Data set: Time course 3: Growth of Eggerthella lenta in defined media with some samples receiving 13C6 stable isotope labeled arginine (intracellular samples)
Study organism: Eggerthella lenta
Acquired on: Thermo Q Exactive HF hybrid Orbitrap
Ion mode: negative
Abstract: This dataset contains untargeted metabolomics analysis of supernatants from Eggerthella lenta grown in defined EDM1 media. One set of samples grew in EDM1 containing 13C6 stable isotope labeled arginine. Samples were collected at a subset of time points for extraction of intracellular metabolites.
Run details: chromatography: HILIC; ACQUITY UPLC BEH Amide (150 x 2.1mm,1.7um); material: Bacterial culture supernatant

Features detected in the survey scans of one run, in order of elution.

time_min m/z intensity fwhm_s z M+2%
4.54 282.9147 7.3e4 22 - -
4.54 103.0228 3.5e4 16 - -
4.54 147.0107 3.2e4 25 - -
4.54 102.9841 2.9e4 20 - -
4.54 247.9263 2.8e4 22 - -
4.54 228.8766 2.4e4 27 - -
4.54 231.8637 1.5e4 22 - -
4.54 221.9192 1.5e4 30 - -
4.55 168.8871 2.1e5 80 - -
4.55 192.8997 1.7e5 25 - -
4.55 219.9188 1.4e5 26 - -
4.55 194.8966 5.6e4 25 - -
4.55 187.9814 5.2e4 24 - -
4.55 102.9851 3.3e4 9 - -
4.55 125.9809 3.2e4 28 - -
4.55 348.8593 3.2e4 29 - -
4.55 148.9099 2.3e4 26 - -
4.55 270.9163 2.2e4 23 - -
4.55 105.0080 2.0e4 23 - -
4.55 260.9342 2.0e4 21 - -
4.55 166.8918 1.8e4 36 - -
4.55 149.9132 1.3e4 39 - -
4.56 292.8966 4.5e4 40 - -
4.56 159.8869 3.6e4 78 - -
4.56 112.9635 2.5e4 11 - -
4.56 171.0663 2.0e4 6 - -
4.56 103.0077 1.7e4 4 - -
4.56 257.8928 1.6e4 18 - -
4.56 114.0197 1.4e4 18 - -
4.57 204.9286 1.6e4 21 - -
4.60 115.9208 1.7e5 4 - -
4.60 91.0193 5.3e4 7 - -
4.60 61.9970 4.0e4 8 - -
4.61 186.8978 8.5e4 77 - -
4.61 92.9291 2.9e4 61 - -
4.61 214.9371 2.7e4 35 - -
4.61 213.9169 2.3e4 23 - -
4.61 187.9074 2.0e4 10 - -
4.62 188.8948 2.5e4 76 - -
4.62 190.9385 1.7e4 12 - -
4.64 235.0825 3.7e4 4 - -
4.65 207.0777 2.3e5 5 1 -
4.65 195.9061 1.0e5 53 - -
4.65 122.8941 7.5e4 71 - -
4.65 270.0735 3.2e4 6 - -
4.65 192.9329 2.4e4 54 - -
4.65 91.0004 1.9e4 6 - -
4.65 353.0083 1.5e4 3 - -
4.65 212.0635 1.4e4 21 - -
4.66 212.8849 1.4e5 78 - -
4.66 103.9202 4.1e4 44 - -
4.66 185.8960 2.3e4 33 - -
4.66 288.8853 1.6e4 37 - -
4.66 225.0190 1.5e4 41 - -
4.66 334.8640 1.5e4 48 - -
4.66 89.9258 1.4e4 50 - -
4.67 90.9880 5.6e4 16 - -
4.69 161.8847 2.1e4 76 - -
4.70 111.0201 2.0e5 3 - -
4.70 224.9090 1.8e5 92 - -
4.70 239.9037 9.6e4 54 - -
4.70 240.9024 8.3e4 60 - -
4.70 170.8842 6.7e4 78 - -
4.70 216.8837 2.2e4 30 - -
4.70 286.8884 2.1e4 42 - -
4.70 190.9385 1.5e4 7 - -
4.70 244.8972 1.4e4 30 - -
4.71 147.9420 3.4e4 71 - -
4.71 190.9763 2.8e4 17 - -
4.71 146.9708 2.3e4 11 - -
4.72 103.0230 2.5e4 5 - -
4.72 212.1308 2.3e4 28 - -
4.73 145.0143 9.0e4 17 - -
4.73 140.9862 5.2e4 33 - -
4.73 338.8595 3.6e4 60 - -
4.73 222.0775 3.3e4 8 - -
4.73 324.8465 1.3e4 29 - -
4.76 190.8791 2.8e4 10 - -
4.76 146.9052 2.3e4 10 - -
4.76 242.8997 2.1e4 42 - -
4.76 74.0248 1.5e4 17 - -
4.77 102.9853 1.6e4 16 - -
4.79 110.0248 1.5e4 13 - -
4.80 357.0557 2.1e5 5 1 -
4.80 279.0392 2.1e5 5 1 35
4.80 159.0776 1.6e5 6 - -
4.80 347.0736 1.2e5 5 1 -
4.80 342.9875 4.4e4 4 - -
4.80 328.0792 3.1e4 4 - -
4.80 112.9636 2.8e4 34 - -
4.80 222.0729 2.0e4 3 - -
4.80 76.5150 2.0e4 6 - -
4.80 311.0502 1.9e4 4 - -
4.80 101.9520 1.7e4 43 - -
4.80 406.0930 1.5e4 4 - -
4.81 327.0240 3.0e4 5 - -
4.83 293.9391 1.4e4 22 - -
4.85 126.0561 3.6e4 16 - -
4.85 113.0085 2.2e4 12 - -
4.85 100.9535 2.0e4 71 - -
4.85 190.9386 1.7e4 14 - -
4.86 312.0954 7.3e4 4 - -
4.86 251.9194 2.9e4 36 - -
4.86 329.0858 2.8e4 4 - -
4.86 335.8625 1.9e4 49 - -
4.86 182.9195 1.7e4 33 - -
4.86 84.0456 1.5e4 40 - -
4.86 148.9428 1.5e4 35 - -
4.87 336.8591 1.1e5 84 - -
4.87 323.9233 9.6e4 24 - -
4.87 213.8837 6.0e4 75 - -
4.87 91.0193 5.1e4 4 - -
4.87 207.9312 4.8e4 77 - -
4.87 291.9438 2.8e4 19 - -
4.87 325.9239 2.5e4 15 - -
4.87 180.9191 2.3e4 65 - -
4.87 146.9715 2.2e4 13 - -
4.87 187.9082 2.2e4 15 - -
4.87 164.0190 2.0e4 34 - -
4.87 228.9048 1.8e4 36 - -
4.87 301.9430 1.8e4 16 - -
4.87 334.9411 1.6e4 21 - -
4.87 297.9082 1.4e4 20 - -
4.87 118.9269 1.3e4 24 - -
4.88 90.9999 2.0e4 8 - -
4.88 214.9401 1.9e4 11 - -
4.88 222.9137 1.5e4 46 - -
4.90 203.0829 1.4e4 5 - -
4.91 246.0887 3.5e4 5 - -
4.92 296.9044 9.5e4 34 - -
4.92 261.9482 2.3e4 37 - -
4.92 134.0144 1.8e4 29 - -
4.92 114.9899 1.4e4 14 - -
4.94 111.0201 2.0e5 9 - -
4.94 68.9958 1.7e5 71 - -
4.94 118.0510 1.7e5 55 - -
4.94 289.9432 1.5e5 37 - -
4.94 191.9796 7.5e4 6 - -
4.94 147.9897 2.7e4 7 - -
4.94 190.8821 2.6e4 17 - -
4.94 207.0512 1.8e4 20 - -
4.94 357.9306 1.4e4 21 - -
4.95 189.9317 1.7e5 76 - -
4.95 115.9208 1.2e5 37 - -
4.95 145.9418 9.9e4 74 - -
4.95 90.9337 6.8e4 67 - -
4.95 135.0107 6.8e4 54 - -
4.95 146.9071 2.2e4 16 - -
4.95 326.0370 2.0e4 33 - -
4.95 187.8889 1.7e4 38 - -
4.95 188.8878 1.5e4 49 - -
4.95 184.8900 1.5e4 36 - -
4.96 204.0515 6.1e4 7 - -
4.96 306.9331 4.3e4 17 - -
4.96 278.9383 2.7e4 30 - -
4.96 146.9414 1.9e4 4 - -
4.96 194.0824 1.6e4 23 - -
4.96 388.9577 1.6e4 26 - -
4.97 405.9478 1.6e4 15 - -
4.97 61.0102 1.4e4 41 - -
4.98 91.0201 5.8e4 18 1 -
4.98 61.9975 4.9e4 18 - -
4.98 190.9783 2.6e4 19 - -
4.98 190.8886 2.4e4 50 - -
4.98 104.9281 1.6e4 25 - -
5.00 208.0213 1.7e4 3 - -
5.01 145.0256 9.7e4 4 - -
5.01 190.9249 3.3e4 5 - -
5.02 140.9862 5.3e4 16 - -
5.02 146.9711 2.1e4 10 - -
5.03 173.1045 2.9e4 67 - -
5.03 181.0256 2.3e4 5 - -
5.05 212.0635 1.4e4 5 - -
5.08 90.9881 5.4e4 8 - -
5.08 96.9697 4.1e4 46 - -
5.08 228.8766 3.2e4 6 - -
5.08 214.8228 2.4e4 24 - -
5.08 284.9150 2.0e4 6 - -
5.08 337.9200 1.7e4 7 - -
5.08 214.8682 1.4e4 41 - -
5.08 256.8223 1.4e4 7 - -
5.08 170.9913 1.4e4 8 - -
5.09 282.9146 9.1e4 6 - -
5.09 255.8956 8.3e4 6 - -
5.09 248.9340 6.8e4 6 - -
5.09 295.0310 5.8e4 7 - -
5.09 176.9493 5.3e4 7 - -
5.09 183.9106 5.3e4 6 - -
5.09 123.9020 4.2e4 90 - -
5.09 265.9245 3.4e4 6 - -
5.09 257.8926 2.8e4 6 - -
5.09 212.0175 2.2e4 15 - -
5.09 230.8736 2.2e4 6 - -
5.09 347.9488 2.1e4 7 - -
5.09 132.9594 1.7e4 4 - -
5.09 323.8566 1.7e4 4 - -
5.09 189.8092 1.7e4 12 - -
5.09 187.8513 1.6e4 4 - -
5.09 394.8647 1.4e4 5 - -
5.11 215.8809 5.9e4 76 - -
